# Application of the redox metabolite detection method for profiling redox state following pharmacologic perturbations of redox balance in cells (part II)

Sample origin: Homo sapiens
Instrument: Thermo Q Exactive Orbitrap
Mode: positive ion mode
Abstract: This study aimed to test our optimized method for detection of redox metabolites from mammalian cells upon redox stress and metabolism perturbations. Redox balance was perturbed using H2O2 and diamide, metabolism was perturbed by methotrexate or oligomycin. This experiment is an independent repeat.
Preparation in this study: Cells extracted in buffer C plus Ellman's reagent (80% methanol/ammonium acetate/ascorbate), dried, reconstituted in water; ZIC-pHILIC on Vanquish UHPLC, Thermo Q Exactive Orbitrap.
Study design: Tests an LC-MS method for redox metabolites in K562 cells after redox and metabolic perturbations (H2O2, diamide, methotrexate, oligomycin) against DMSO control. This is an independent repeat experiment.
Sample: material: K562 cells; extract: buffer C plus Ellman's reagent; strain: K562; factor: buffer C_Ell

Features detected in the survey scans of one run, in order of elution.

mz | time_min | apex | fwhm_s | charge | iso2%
259.107 | 8.68 | 7.7e5 | 15 | - | -
336.086 | 8.68 | 5.3e5 | 9 | - | -
98.984 | 8.68 | 2.6e5 | 9 | - | -
79.021 | 8.72 | 9.1e5 | 43 | - | -
950.706 | 8.72 | 6.6e5 | 9 | - | -
124.999 | 8.72 | 5.9e5 | 15 | - | -
112.112 | 8.72 | 5.8e5 | 21 | - | -
951.151 | 8.72 | 3.2e5 | 11 | - | -
72.055 | 8.75 | 1.0e6 | 9 | - | -
87.079 | 8.75 | 1.0e6 | 15 | - | -
537.193 | 8.75 | 6.0e5 | 9 | - | -
612.169 | 8.79 | 9.2e5 | 13 | - | -
131.870 | 8.79 | 8.5e5 | 17 | - | -
132.285 | 8.79 | 7.6e5 | 15 | - | -
264.142 | 8.83 | 8.3e5 | 11 | - | -
154.058 | 8.83 | 7.2e5 | 9 | - | -
405.208 | 8.86 | 3.0e5 | 11 | - | -
290.134 | 8.86 | 2.9e5 | 6 | - | -
950.707 | 8.90 | 7.8e5 | 11 | - | -
202.180 | 8.90 | 5.9e5 | 49 | - | -
94.062 | 8.90 | 4.4e5 | 11 | - | -
309.128 | 8.93 | 1.1e6 | 11 | - | -
143.995 | 8.93 | 5.4e5 | 11 | - | -
83.060 | 8.93 | 5.1e5 | 11 | - | -
127.039 | 8.93 | 3.2e5 | 17 | - | -
176.091 | 8.97 | 1.0e6 | 11 | - | -
951.040 | 8.97 | 7.4e5 | 11 | - | -
157.074 | 8.97 | 6.3e5 | 15 | - | -
158.165 | 8.97 | 6.2e5 | 21 | - | -
234.076 | 8.97 | 5.4e5 | 11 | - | -
371.041 | 8.97 | 5.3e5 | 11 | - | -
524.118 | 8.97 | 4.5e5 | 9 | - | -
214.032 | 8.97 | 4.3e5 | 9 | - | -
391.101 | 8.97 | 4.2e5 | 9 | - | -
190.107 | 8.97 | 3.4e5 | 13 | - | -
163.060 | 8.97 | 3.2e5 | 15 | - | -
88.076 | 8.97 | 2.4e5 | 11 | - | -
502.136 | 9.01 | 1.1e6 | 11 | - | -
170.092 | 9.01 | 9.0e5 | 19 | - | -
213.098 | 9.01 | 8.7e5 | 47 | - | -
244.165 | 9.01 | 6.7e5 | 21 | - | -
145.049 | 9.01 | 5.5e5 | 15 | - | -
116.070 | 9.01 | 5.4e5 | 45 | - | -
377.202 | 9.01 | 4.8e5 | 11 | - | -
170.064 | 9.01 | 4.4e5 | 9 | - | -
214.090 | 9.01 | 4.4e5 | 43 | - | -
118.079 | 9.01 | 4.3e5 | 15 | - | -
237.107 | 9.01 | 4.0e5 | 9 | - | -
171.054 | 9.01 | 3.4e5 | 9 | - | -
209.076 | 9.01 | 3.4e5 | 9 | - | -
336.085 | 9.01 | 2.9e5 | 17 | - | -
544.173 | 9.01 | 2.8e5 | 13 | - | -
386.145 | 9.01 | 2.3e5 | 9 | - | -
208.045 | 9.01 | 2.2e5 | 9 | - | -
146.044 | 9.01 | 1.9e5 | 9 | - | -
248.034 | 9.04 | 5.1e5 | 9 | - | -
162.076 | 9.04 | 4.5e5 | 15 | - | -
760.582 | 9.04 | 4.0e5 | 43 | - | -
338.341 | 9.04 | 3.8e5 | 41 | - | -
277.198 | 9.04 | 3.7e5 | 41 | - | -
381.144 | 9.04 | 2.6e5 | 11 | - | -
144.065 | 9.04 | 2.1e5 | 11 | - | -
433.330 | 9.04 | 1.6e5 | 13 | - | -
686.096 | 9.08 | 1.0e6 | 13 | 1 | -
112.112 | 9.08 | 5.4e5 | 19 | - | -
152.047 | 9.08 | 4.9e5 | 43 | - | -
428.035 | 9.08 | 3.8e5 | 11 | - | -
132.036 | 9.08 | 3.4e5 | 9 | - | -
102.128 | 9.08 | 3.2e5 | 28 | - | -
163.133 | 9.08 | 2.4e5 | 13 | - | -
89.107 | 9.08 | 1.6e5 | 9 | - | -
136.061 | 9.11 | 1.0e6 | 24 | - | -
950.819 | 9.11 | 6.8e5 | 13 | - | -
524.056 | 9.11 | 6.1e5 | 11 | - | -
130.043 | 9.11 | 5.8e5 | 9 | - | -
147.028 | 9.11 | 5.3e5 | 6 | - | -
149.023 | 9.11 | 5.0e5 | 45 | - | -
272.171 | 9.11 | 4.9e5 | 11 | - | -
249.184 | 9.11 | 4.2e5 | 24 | - | -
304.161 | 9.11 | 2.5e5 | 13 | - | -
152.031 | 9.11 | 2.2e5 | 13 | - | -
786.598 | 9.11 | 1.6e5 | 11 | - | -
73.789 | 9.15 | 8.1e5 | 11 | - | -
789.128 | 9.15 | 6.7e5 | 11 | - | -
151.047 | 9.15 | 5.2e5 | 9 | - | -
358.163 | 9.15 | 4.0e5 | 11 | - | -
177.123 | 9.15 | 3.8e5 | 13 | - | -
279.101 | 9.15 | 2.4e5 | 11 | - | -
399.144 | 9.15 | 2.2e5 | 15 | - | -
177.127 | 9.15 | 2.0e5 | 15 | - | -
230.114 | 9.15 | 1.8e5 | 11 | - | -
171.076 | 9.18 | 9.0e5 | 17 | - | -
92.016 | 9.18 | 5.7e5 | 13 | - | -
293.145 | 9.18 | 5.0e5 | 13 | - | -
914.142 | 9.18 | 4.3e5 | 9 | - | -
329.192 | 9.18 | 3.6e5 | 9 | - | -
102.074 | 9.18 | 3.3e5 | 11 | - | -
112.039 | 9.18 | 3.0e5 | 15 | - | -
356.278 | 9.18 | 2.8e5 | 17 | - | -
279.158 | 9.18 | 2.0e5 | 30 | - | -
